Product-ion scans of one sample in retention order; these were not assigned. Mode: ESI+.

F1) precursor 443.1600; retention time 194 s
mz;Intensity (%)
181.1177;10
237.1638;13
255.2034;12
311.1081;10
313.1266;20
383.0746;100
385.2093;10
397.3426;12
425.2166;47
426.3486;20

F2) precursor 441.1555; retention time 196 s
mz;Intensity (%)
183.1565;16
279.2082;22
281.2025;22
311.2166;49
313.0958;15
323.3722;16
353.1221;26
381.2950;38
411.2033;21
423.2713;100

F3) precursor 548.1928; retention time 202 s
mz;Intensity (%)
123.0842;5
169.1403;5
375.2674;14
417.1813;6
418.2450;11
471.1740;8
513.3492;35
529.3776;12
530.5594;57
531.2385;100

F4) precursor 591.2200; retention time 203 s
mz;Intensity (%)
461.3022;16
477.2368;5
503.3697;8
529.5306;4
531.2480;19
532.1807;69
533.1730;100
572.6931;13
573.4075;32
574.3885;8

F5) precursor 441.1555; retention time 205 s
mz;Intensity (%)
237.0847;34
267.2250;35
295.1369;28
311.2939;42
327.3322;27
341.2875;20
353.1267;23
405.3352;52
422.3138;39
423.3138;100

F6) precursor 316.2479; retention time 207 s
mz;Intensity (%)
85.0540;24
155.1068;10
257.1729;100

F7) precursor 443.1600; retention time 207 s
mz;Intensity (%)
253.1430;30
255.0898;38
311.2122;26
313.2463;34
355.1446;34
369.2466;24
383.1730;80
407.4869;29
425.2700;100
426.2639;69

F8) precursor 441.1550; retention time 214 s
mz;Intensity (%)
251.1429;18
253.1566;21
281.1025;19
309.2466;15
311.2005;63
353.1913;26
381.1793;27
383.2699;21
395.2927;26
423.1757;100

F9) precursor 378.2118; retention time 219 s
mz;Intensity (%)
97.1087;10
99.0378;13
113.0915;9
115.1007;9
248.1671;11
253.1295;34
279.0773;100
280.1652;18
360.2836;19
361.1540;22

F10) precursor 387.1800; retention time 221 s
mz;Intensity (%)
105.0536;100
119.0048;8
126.9716;17
145.0272;5
233.0515;6
255.0941;5
263.0997;15
265.0826;10
281.0842;46
369.1899;15

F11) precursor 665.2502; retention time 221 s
mz;Intensity (%)
106.0649;22
132.0451;5
236.0705;42
253.0969;100
329.1280;16

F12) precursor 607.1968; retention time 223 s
mz;Intensity (%)
236.0732;19
253.0970;67
309.1215;4
329.0938;100

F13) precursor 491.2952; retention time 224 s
mz;Intensity (%)
111.1051;22
113.0947;22
123.0025;23
157.0373;24
362.1766;62
432.2152;49
457.2006;36
473.4308;21
474.3455;100
475.1783;98

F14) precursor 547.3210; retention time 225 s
mz;Intensity (%)
417.2440;57
418.3037;21
459.1794;15
487.2678;22
503.2692;14
511.2845;14
512.2225;19
528.6976;25
529.3737;100
530.3015;98

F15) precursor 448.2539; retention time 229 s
mz;Intensity (%)
99.0097;16
115.1197;17
123.0483;19
169.1656;32
318.2097;40
371.3146;17
413.2590;35
429.3782;16
430.3059;46
431.2161;100

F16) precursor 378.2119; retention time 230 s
mz;Intensity (%)
99.1170;6
113.1168;5
115.0835;4
239.2774;16
253.1172;44
254.2098;5
279.1306;100
280.1284;14
360.3306;7
361.2048;8

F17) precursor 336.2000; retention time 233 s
mz;Intensity (%)
97.0531;12
99.0567;10
115.0736;9
123.0856;14
248.2038;14
276.3150;14
278.2432;15
301.2389;13
318.2224;100
319.2476;34

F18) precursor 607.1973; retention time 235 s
mz;Intensity (%)
236.0955;18
253.0900;60
329.1364;100

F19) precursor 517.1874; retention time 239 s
mz;Intensity (%)
385.2393;24
387.2601;26
429.3439;20
457.2820;25
459.1324;34
481.3771;29
482.2984;28
498.7200;35
499.3816;100
500.3284;76

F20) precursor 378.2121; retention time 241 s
mz;Intensity (%)
97.0842;7
99.0737;6
111.1085;5
113.0470;5
157.0844;5
253.0856;26
279.0671;100
280.0407;12
360.1903;11
361.1724;10

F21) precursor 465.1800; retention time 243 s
mz;Intensity (%)
387.2089;63
409.1495;30
433.1881;100
447.3317;8

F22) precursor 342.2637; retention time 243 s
mz;Intensity (%)
85.0041;11
181.2139;4
283.1826;45
324.2282;4
325.1650;5
342.2586;100

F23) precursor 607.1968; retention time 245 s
mz;Intensity (%)
236.0631;16
253.1245;62
329.1173;100

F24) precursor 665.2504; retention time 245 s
mz;Intensity (%)
97.0641;6
106.0648;100
123.0416;10
149.0702;9
236.0703;64
253.0969;50
279.0732;7
308.1316;6
329.1276;44
536.3987;6

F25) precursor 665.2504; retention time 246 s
mz;Intensity (%)
526.3591;4
535.3098;8
567.1740;4
605.3547;6
606.4069;4
607.1979;100
647.3934;13
656.9071;5

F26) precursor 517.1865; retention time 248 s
mz;Intensity (%)
313.0529;18
325.2717;22
329.2932;18
378.3313;23
387.1429;26
389.2219;16
429.3250;19
457.2800;18
499.3675;100
500.2131;59

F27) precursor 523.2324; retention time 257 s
mz;Intensity (%)
323.2704;14
351.1993;13
393.3086;26
409.3158;14
435.3401;18
463.3556;43
465.2049;100
504.4906;42
505.3273;68
506.2832;13

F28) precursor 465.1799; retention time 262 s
mz;Intensity (%)
387.2016;63
409.1392;38
433.1794;100

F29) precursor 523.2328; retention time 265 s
mz;Intensity (%)
309.2493;4
363.4239;4
393.3120;10
409.2881;7
461.3105;5
463.3609;14
465.2371;100
505.4944;23
506.1562;9

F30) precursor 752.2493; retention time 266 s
mz;Intensity (%)
507.3594;38
621.4554;74
622.4106;91
637.3642;39
692.4155;65
693.8428;38
717.4008;47
733.5642;64
734.4181;100
735.5263;71

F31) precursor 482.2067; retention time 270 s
mz;Intensity (%)
421.4919;4
422.3629;6
447.2819;4
463.3640;7
464.4422;21
465.2332;100

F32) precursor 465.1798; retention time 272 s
mz;Intensity (%)
387.1816;62
409.1126;22
433.1379;100

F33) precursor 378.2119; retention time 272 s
mz;Intensity (%)
97.1159;46
99.0760;59
101.0277;27
111.1293;29
113.1032;43
115.0880;49
157.0676;49
248.1945;29
360.3495;100
361.2165;59

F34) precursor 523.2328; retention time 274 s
mz;Intensity (%)
293.1094;5
385.4158;6
393.2438;7
425.1575;10
463.3212;14
465.2771;100
477.4982;7
487.3868;8
488.3624;6
505.5210;30

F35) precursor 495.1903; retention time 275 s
mz;Intensity (%)
369.1830;13
439.1245;100

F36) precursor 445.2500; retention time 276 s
mz;Intensity (%)
357.3047;9
385.2853;17
387.1822;11
409.3636;16
410.3251;10
426.2616;9
427.2924;100
428.2800;50
429.1349;33
436.8533;22

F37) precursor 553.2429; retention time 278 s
mz;Intensity (%)
307.1581;6
309.1629;9
365.1705;7
423.0713;15
460.1454;7
465.3498;6
493.3327;11
495.1940;100
534.6224;5
535.4280;21

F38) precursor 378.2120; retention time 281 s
mz;Intensity (%)
99.0887;73
101.0319;36
111.0697;36
113.0159;49
115.0831;60
123.0737;36
157.0803;47
248.1848;36
360.2483;99
361.2596;100

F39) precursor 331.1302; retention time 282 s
mz;Intensity (%)
83.0470;11
101.1163;5
174.9969;69
181.0483;7
227.0881;10
231.1208;41
271.1674;5
275.0749;100
313.2325;22
314.2657;6

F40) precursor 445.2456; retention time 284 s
mz;Intensity (%)
329.2298;11
357.1371;13
371.2396;10
385.2735;27
409.2565;36
426.7046;11
427.3661;100
428.2844;76
429.0823;46
436.7830;41

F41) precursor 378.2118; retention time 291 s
mz;Intensity (%)
99.0535;83
111.1154;38
113.1301;44
115.0885;50
123.0329;36
141.1451;42
157.0653;61
248.1441;53
360.2415;97
361.2275;100

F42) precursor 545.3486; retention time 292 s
mz;Intensity (%)
415.2152;17
447.3009;9
478.2784;15
485.1316;18
487.3800;17
509.1428;12
510.3481;16
527.4080;65
528.3129;37
545.3540;100

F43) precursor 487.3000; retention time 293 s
mz;Intensity (%)
319.1093;10
375.1717;100
431.2348;23

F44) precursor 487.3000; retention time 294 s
mz;Intensity (%)
375.2047;12
431.2172;100

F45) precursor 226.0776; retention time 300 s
mz;Intensity (%)
138.0942;10
166.2117;16
167.1774;18
168.1784;11
180.1789;19
183.0895;12
197.0465;12
198.1824;9
207.2334;42
208.2234;100

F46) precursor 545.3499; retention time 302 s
mz;Intensity (%)
415.2484;11
457.2615;11
485.2262;16
487.6626;32
488.3662;30
495.3544;10
509.4240;13
527.3889;46
528.2791;44
545.3536;100

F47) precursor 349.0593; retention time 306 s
mz;Intensity (%)
123.0444;9
247.1452;7
249.1716;7
261.1220;6
289.1569;12
291.2591;12
303.2374;14
313.1614;13
331.2424;100
332.1665;16

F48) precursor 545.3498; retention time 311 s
mz;Intensity (%)
401.0232;31
445.1438;27
478.3749;67
485.1593;26
489.1854;60
510.2993;32
526.4473;24
527.4493;100
528.3680;38
534.2313;29

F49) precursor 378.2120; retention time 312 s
mz;Intensity (%)
99.0368;64
101.0714;33
111.1087;33
113.0890;56
115.1051;48
141.0773;48
157.0933;35
248.1962;42
360.2765;100
361.2377;86

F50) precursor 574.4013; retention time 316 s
mz;Intensity (%)
401.2241;11
444.2498;9
497.3594;11
499.2103;9
507.4470;100
508.1247;25
539.3877;44
555.5790;10
556.4202;37
557.3056;90

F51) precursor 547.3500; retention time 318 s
mz;Intensity (%)
153.0566;74
159.9005;79
177.2018;82
235.1912;80
266.0608;90
304.2751;82
378.1309;100
424.7122;100
522.8214;84
538.4447;83

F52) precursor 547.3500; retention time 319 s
mz;Intensity (%)
417.1898;22
459.2960;13
487.1889;24
489.2179;15
512.3550;14
528.5726;24
529.3910;100
530.2893;54
538.2086;29
538.9922;12

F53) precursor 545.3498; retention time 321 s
mz;Intensity (%)
277.9732;7
343.9747;14
478.4047;12
510.3879;5
515.4460;6
526.8583;9
527.6909;12
528.4310;12
536.2650;100
537.0129;19

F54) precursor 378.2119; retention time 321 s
mz;Intensity (%)
95.0802;28
97.1086;54
99.0971;65
113.1031;41
115.0520;60
123.1319;29
141.0525;27
157.1506;40
360.1467;100
361.1977;67

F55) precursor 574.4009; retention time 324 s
mz;Intensity (%)
444.3038;14
497.2777;14
507.5019;76
508.2055;17
539.2904;67
555.5291;18
556.5552;67
557.4344;99
565.1912;100
566.0571;18

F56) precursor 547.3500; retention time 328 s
mz;Intensity (%)
417.2105;4
447.2434;4
459.3977;5
487.3364;12
488.3272;3
489.2317;4
528.7524;9
529.4205;33
530.3552;15
547.3506;100

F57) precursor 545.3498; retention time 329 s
mz;Intensity (%)
283.1351;73
284.1878;89
329.2973;67
438.2971;78
469.5655;58
479.2928;100
483.8614;57
513.3459;56
527.2041;84
528.0480;76

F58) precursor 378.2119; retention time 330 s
mz;Intensity (%)
97.1227;43
99.0473;51
113.1117;36
115.0813;57
141.0983;30
156.9911;43
248.1649;41
322.2200;77
360.2747;100
361.1618;61

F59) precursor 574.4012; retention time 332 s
mz;Intensity (%)
321.9036;11
401.0667;10
487.3301;13
497.2946;22
537.4963;8
539.2175;59
555.4291;11
556.3900;38
557.3404;100
565.2234;42

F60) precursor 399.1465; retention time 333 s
mz;Intensity (%)
98.9843;7
101.0959;11
125.0000;6
143.0104;16
199.0730;100
255.1204;5
299.1622;23
375.1496;5

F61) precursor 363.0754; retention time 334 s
mz;Intensity (%)
122.9082;1
174.2253;1
307.1103;3
345.2100;1
354.0219;1
363.0756;100

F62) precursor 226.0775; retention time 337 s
mz;Intensity (%)
165.1948;21
166.2025;23
167.2084;45
168.1154;22
179.0501;27
180.2069;21
190.2077;20
198.1672;22
207.1777;48
208.1677;100

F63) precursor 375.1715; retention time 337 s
mz;Intensity (%)
263.0470;46
319.1095;100
375.1720;60

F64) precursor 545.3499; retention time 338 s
mz;Intensity (%)
242.0771;25
273.1555;57
415.3540;26
444.5020;19
445.8897;21
459.4255;25
485.3177;24
510.4930;40
527.4510;100
528.3758;40

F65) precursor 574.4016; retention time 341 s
mz;Intensity (%)
383.3746;10
401.2341;14
444.3136;10
497.2586;10
511.3575;13
514.8279;11
539.2261;48
555.4741;15
556.4611;45
557.4543;100

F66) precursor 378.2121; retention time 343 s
mz;Intensity (%)
99.1277;46
101.0818;33
113.1263;38
115.0835;35
123.1401;28
157.0389;38
248.1958;28
322.1460;44
360.2040;100
361.1246;78

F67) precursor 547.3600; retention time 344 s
mz;Intensity (%)
417.2947;20
446.8612;11
487.3663;29
488.3603;11
489.4131;12
512.3997;16
528.6281;12
529.3962;100
530.3741;85
538.2756;12

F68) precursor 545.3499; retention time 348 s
mz;Intensity (%)
471.3598;17
487.3929;25
489.3815;31
491.0145;52
510.3689;22
520.9671;18
527.4507;100
528.3981;21
529.0993;29
536.4960;31

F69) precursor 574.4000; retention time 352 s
mz;Intensity (%)
401.3201;7
444.4281;7
497.3074;7
524.9175;11
529.3577;6
539.2120;34
548.2975;6
555.5243;13
556.4459;100
557.3431;95

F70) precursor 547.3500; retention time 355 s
mz;Intensity (%)
103.0388;33
108.0168;22
133.0857;62
210.8206;22
234.1926;26
309.2428;24
395.6591;24
448.0644;25
476.4362;22
547.3578;100

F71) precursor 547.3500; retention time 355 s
mz;Intensity (%)
417.2929;24
487.3588;21
489.3852;11
511.3355;32
512.4373;24
528.7053;22
529.4211;100
530.3464;94
538.2345;78
538.9066;15

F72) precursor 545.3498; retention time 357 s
mz;Intensity (%)
197.0420;21
335.2177;18
443.2567;16
445.5375;17
457.2854;21
485.3141;26
510.3262;20
526.4763;21
527.3485;100
528.3142;34

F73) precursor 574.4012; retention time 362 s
mz;Intensity (%)
401.2579;16
481.2556;46
487.3995;39
497.4610;18
515.3169;13
538.5156;19
539.2583;59
555.7214;23
556.4977;68
557.4242;100

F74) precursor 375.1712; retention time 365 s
mz;Intensity (%)
263.0469;70
319.1095;100
375.1720;39

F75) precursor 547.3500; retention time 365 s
mz;Intensity (%)
459.2986;13
485.3372;10
487.3292;71
488.2520;20
489.3223;11
511.3593;12
528.4828;17
529.3730;100
530.2830;34
538.1999;10

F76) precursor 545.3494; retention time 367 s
mz;Intensity (%)
277.1197;24
287.2988;22
308.2061;20
328.3727;22
435.3519;22
503.3553;40
510.4221;36
526.5783;49
527.4987;100
528.4244;81

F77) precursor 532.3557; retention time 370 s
mz;Intensity (%)
431.2461;22
487.2921;100
515.3710;61

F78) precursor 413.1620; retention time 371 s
mz;Intensity (%)
193.2123;12
281.0848;13
283.2437;12
313.1469;60
325.2178;16
353.2958;24
355.2147;13
367.1883;20
395.2933;100
396.3834;15

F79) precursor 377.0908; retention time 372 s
mz;Intensity (%)
109.1011;1
123.0797;2
263.0463;6
264.0502;9
265.0529;2
319.1106;7
320.1127;25
321.1150;7
359.2624;1
377.0909;100

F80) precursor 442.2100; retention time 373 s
mz;Intensity (%)
207.1442;7
319.2362;29
379.3345;7
382.2361;12
396.2984;7
397.4305;8
406.1659;10
407.2460;20
424.2844;26
425.2291;100

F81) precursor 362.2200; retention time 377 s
mz;Intensity (%)
99.1185;22
101.0730;14
113.0313;18
115.0268;9
123.0989;10
157.0894;13
232.1383;8
327.2474;10
344.3699;36
345.2569;100

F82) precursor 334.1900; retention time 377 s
mz;Intensity (%)
97.0161;35
101.1170;47
113.1177;38
115.0518;27
157.1297;28
167.1043;28
169.0757;26
171.1319;42
316.1606;100
317.1451;96

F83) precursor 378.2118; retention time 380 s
mz;Intensity (%)
97.0881;35
99.0908;43
101.0525;25
115.0578;37
123.0883;31
157.0366;38
248.2264;25
343.2864;22
360.2589;100
361.1720;57

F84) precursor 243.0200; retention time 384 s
mz;Intensity (%)
99.0966;4
147.0310;100
165.0297;45
210.9727;13
213.0791;16
225.1406;8

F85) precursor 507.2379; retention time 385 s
mz;Intensity (%)
391.3397;12
399.9367;50
400.8541;12
407.3471;12
414.7399;50
447.3972;31
449.1953;15
488.4221;42
489.3423;100
498.7048;29

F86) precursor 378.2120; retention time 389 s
mz;Intensity (%)
97.0508;41
99.0686;51
101.0948;27
113.0549;33
115.1433;47
123.1134;22
157.1211;37
248.1508;31
360.2289;100
361.1639;73

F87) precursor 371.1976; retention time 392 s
mz;Intensity (%)
83.0592;6
101.0574;5
159.0245;48
165.0189;9
211.0232;7
215.0597;100
315.1039;7

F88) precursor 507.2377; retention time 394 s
mz;Intensity (%)
383.3054;62
445.3363;9
447.3653;20
449.3722;10
461.4255;12
471.4203;12
488.5280;34
489.3842;100
490.3539;10
498.8250;31

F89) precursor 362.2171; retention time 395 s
mz;Intensity (%)
97.1365;13
98.9917;28
101.0373;12
113.0247;19
123.0704;13
157.1763;13
304.8635;12
306.0175;19
344.3148;46
345.1877;100

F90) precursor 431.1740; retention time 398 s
mz;Intensity (%)
159.1325;5
215.1166;14
241.1783;14
271.1813;41
279.0887;15
319.0391;19
335.1596;100
353.2956;8
375.0764;94
413.2972;17

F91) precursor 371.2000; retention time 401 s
mz;Intensity (%)
83.0980;6
159.0240;43
165.1209;8
211.1119;6
215.0777;100
315.1562;7
353.3205;5

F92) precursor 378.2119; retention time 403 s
mz;Intensity (%)
99.0899;37
101.1001;21
113.1201;21
115.1206;41
123.0882;31
141.1089;23
157.0946;33
248.2386;32
360.3387;100
361.2267;60

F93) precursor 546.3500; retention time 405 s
mz;Intensity (%)
104.1068;38
105.1101;11
184.0733;100
185.0770;32
186.0778;16
527.3334;5
528.3359;7
546.3451;11

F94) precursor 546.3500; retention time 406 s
mz;Intensity (%)
184.0695;25
185.0554;6
527.3802;100
528.3603;42
529.3502;4

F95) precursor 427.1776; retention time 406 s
mz;Intensity (%)
185.0862;32
203.1505;9
268.9743;13
295.2120;11
297.2431;20
315.2124;84
367.2872;24
381.2795;20
409.3347;100
410.3742;15

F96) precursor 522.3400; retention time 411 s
mz;Intensity (%)
104.1069;41
105.1101;13
184.0734;100
185.0770;36
186.0778;25
504.3357;10
522.3459;18

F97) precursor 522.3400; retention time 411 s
mz;Intensity (%)
184.0644;23
185.0791;9
186.0548;6
503.3977;30
504.3643;100

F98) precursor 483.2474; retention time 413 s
mz;Intensity (%)
104.1069;40
146.9819;23
184.0734;100
185.0771;6
337.2739;12
464.3136;11
483.2486;96

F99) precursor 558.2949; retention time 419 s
mz;Intensity (%)
371.2267;15
372.2157;20
373.3542;6
499.2116;100
502.2791;5
506.9965;5
523.2873;4
540.4146;27
541.3616;18
549.8524;6

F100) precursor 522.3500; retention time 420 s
mz;Intensity (%)
104.1068;45
105.1100;15
184.0732;100
185.0769;39
186.0776;27
458.4059;10
468.3925;5
486.4014;6
504.3355;12
522.3459;25

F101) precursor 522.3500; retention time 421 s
mz;Intensity (%)
184.1025;14
185.0509;7
186.0568;4
458.4852;5
468.4839;4
486.4725;8
503.5104;14
504.4082;100

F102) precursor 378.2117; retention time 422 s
mz;Intensity (%)
97.0682;19
99.0616;38
113.1140;24
115.1400;27
123.0886;25
157.1642;18
248.2001;24
359.3799;20
360.2458;100
361.2482;48

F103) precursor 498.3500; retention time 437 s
mz;Intensity (%)
184.0734;100
185.0770;42
186.0778;31

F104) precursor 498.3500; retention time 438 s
mz;Intensity (%)
184.0745;100
185.0417;37
186.0402;25
478.3504;5
479.3387;55
480.3365;99

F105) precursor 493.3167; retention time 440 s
mz;Intensity (%)
95.0849;100
97.0640;93
108.8537;71
140.0172;71
191.9144;87
203.8108;83
228.2722;70
283.8342;72
354.3725;87
365.2647;75

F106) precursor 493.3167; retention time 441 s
mz;Intensity (%)
391.3474;8
393.3233;9
405.4246;10
433.3556;32
435.3106;9
439.4961;8
447.4390;11
457.4315;23
458.2965;7
475.4019;100

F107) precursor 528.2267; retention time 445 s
mz;Intensity (%)
96.0805;100
184.0733;13
528.2277;15

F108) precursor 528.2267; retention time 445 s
mz;Intensity (%)
184.0644;56
241.2265;31
322.1954;16
377.1214;21
378.2387;70
387.3319;15
448.2870;34
472.1790;77
510.4236;100
511.3984;20

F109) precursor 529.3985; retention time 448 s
mz;Intensity (%)
96.0804;4
184.0732;100
185.0769;24

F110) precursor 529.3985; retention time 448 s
mz;Intensity (%)
184.0805;100
185.0378;19
511.4333;34
512.4161;89

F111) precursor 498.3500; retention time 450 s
mz;Intensity (%)
104.1068;40
105.1100;12
184.0733;100
185.0769;37
186.0776;21
479.3322;4
480.3354;8
498.3455;19

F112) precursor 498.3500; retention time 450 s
mz;Intensity (%)
104.1428;6
184.1154;24
185.0849;7
479.3791;100
480.2943;18

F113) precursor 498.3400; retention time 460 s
mz;Intensity (%)
104.1067;45
105.1100;15
184.0732;100
185.0768;37
186.0776;28
480.3348;9
498.3459;17

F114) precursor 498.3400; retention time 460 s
mz;Intensity (%)
104.1272;9
105.0994;4
184.0857;34
185.0508;13
186.0900;6
478.5716;6
479.3852;85
480.3657;100

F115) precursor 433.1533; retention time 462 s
mz;Intensity (%)
215.1148;13
223.0322;8
245.0194;9
271.2078;8
279.1048;24
321.0418;25
335.2004;69
377.0785;100
415.3504;23
416.2715;8

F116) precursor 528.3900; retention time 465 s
mz;Intensity (%)
104.1068;42
184.0732;100
510.3825;11
528.3929;36

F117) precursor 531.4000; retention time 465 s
mz;Intensity (%)
104.1068;48
105.1100;14
184.0733;100
185.0769;36
186.0777;19
512.3924;7
513.3947;16
531.4037;65

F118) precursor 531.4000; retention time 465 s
mz;Intensity (%)
184.0697;34
185.0574;11
186.0414;6
511.5222;5
512.4603;88
513.4248;100

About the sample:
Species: Homo sapiens
MS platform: LTQ Velos ETD
Preparation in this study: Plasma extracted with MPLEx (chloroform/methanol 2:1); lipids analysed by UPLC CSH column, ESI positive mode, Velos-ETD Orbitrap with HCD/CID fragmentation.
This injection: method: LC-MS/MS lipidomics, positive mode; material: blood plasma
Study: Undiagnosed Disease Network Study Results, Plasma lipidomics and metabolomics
